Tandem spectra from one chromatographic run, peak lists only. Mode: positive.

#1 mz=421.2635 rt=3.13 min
   Product m/z      rel. int.
-----------------------------
       305.158              7
       349.183              6
       404.231             37
       404.734             12
       412.745             62
       413.248             28
       413.746              8
       415.223            100
       415.724             32
       416.222              7

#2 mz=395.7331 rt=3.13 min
   Product m/z      rel. int.
-----------------------------
       133.085            100
       188.102             48
       199.123             51
       210.115             71
       221.137             64
       232.128             66
       254.147             48
       384.231             61
       384.736             66
       392.746             64

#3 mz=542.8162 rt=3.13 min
   Product m/z      rel. int.
-----------------------------
       228.133             27
       305.154             27
       437.234             31
       523.307             39
       531.811             55
       532.318             33
       532.820             42
       534.297            100
       534.794             83
       540.333             43

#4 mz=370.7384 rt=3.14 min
   Product m/z      rel. int.
-----------------------------
       133.084             22
       177.112             22
       199.124             13
       210.115             10
       221.137             12
       243.150             19
       265.164             11
       362.220            100
       362.721             31
       370.734             24

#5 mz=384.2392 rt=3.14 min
   Product m/z      rel. int.
-----------------------------
       133.085             65
       177.111             46
       199.125             36
       221.138             40
       243.153             20
       265.163             39
       373.211            100
       373.714             73
       381.718             35
       382.224             37

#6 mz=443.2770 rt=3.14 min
   Product m/z      rel. int.
-----------------------------
        99.043              9
       133.086             12
       426.245             28
       426.745             15
       434.758            100
       435.260             26
       435.764             14
       437.236             96
       437.737             35
       443.272             49

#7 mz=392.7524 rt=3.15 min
   Product m/z      rel. int.
-----------------------------
       133.084             33
       166.090             13
       177.111             21
       221.139             19
       232.124             18
       243.150             16
       254.141             16
       265.161             13
       384.234            100
       384.736             44

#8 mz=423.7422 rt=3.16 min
   Product m/z      rel. int.
-----------------------------
       133.085             12
       177.110              5
       274.140              6
       404.234             17
       404.734             11
       412.745             29
       413.245             18
       415.223            100
       415.725             26
       416.225              9

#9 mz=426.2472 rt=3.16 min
   Product m/z      rel. int.
-----------------------------
       133.084             22
       252.123             10
       274.137             10
       391.191             12
       415.223            100
       415.724             48
       416.226             28
       423.206             11
       423.735             23
       424.237             28

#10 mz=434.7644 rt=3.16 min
   Product m/z      rel. int.
-----------------------------
       133.084             23
       221.133             11
       274.140             17
       382.219             15
       393.204             19
       403.201             13
       404.231             14
       426.244            100
       426.747             43
       434.759             61

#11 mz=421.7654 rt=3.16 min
   Product m/z      rel. int.
-----------------------------
       133.085              9
       177.110              8
       404.232             33
       404.737             14
       412.745             80
       413.246             33
       413.746             11
       415.222            100
       415.723             45
       416.223             10

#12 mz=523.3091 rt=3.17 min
   Product m/z      rel. int.
-----------------------------
       133.086             21
       181.047            100
       283.173             20
       331.170             25
       343.105             49
       393.207             26
       512.277             88
       512.779             51
       520.795             68
       521.289             37

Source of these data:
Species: Homo sapiens
Acquired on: maXis
Preparation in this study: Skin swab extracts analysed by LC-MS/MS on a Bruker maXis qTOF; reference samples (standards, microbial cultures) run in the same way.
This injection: material: skin swab
Title: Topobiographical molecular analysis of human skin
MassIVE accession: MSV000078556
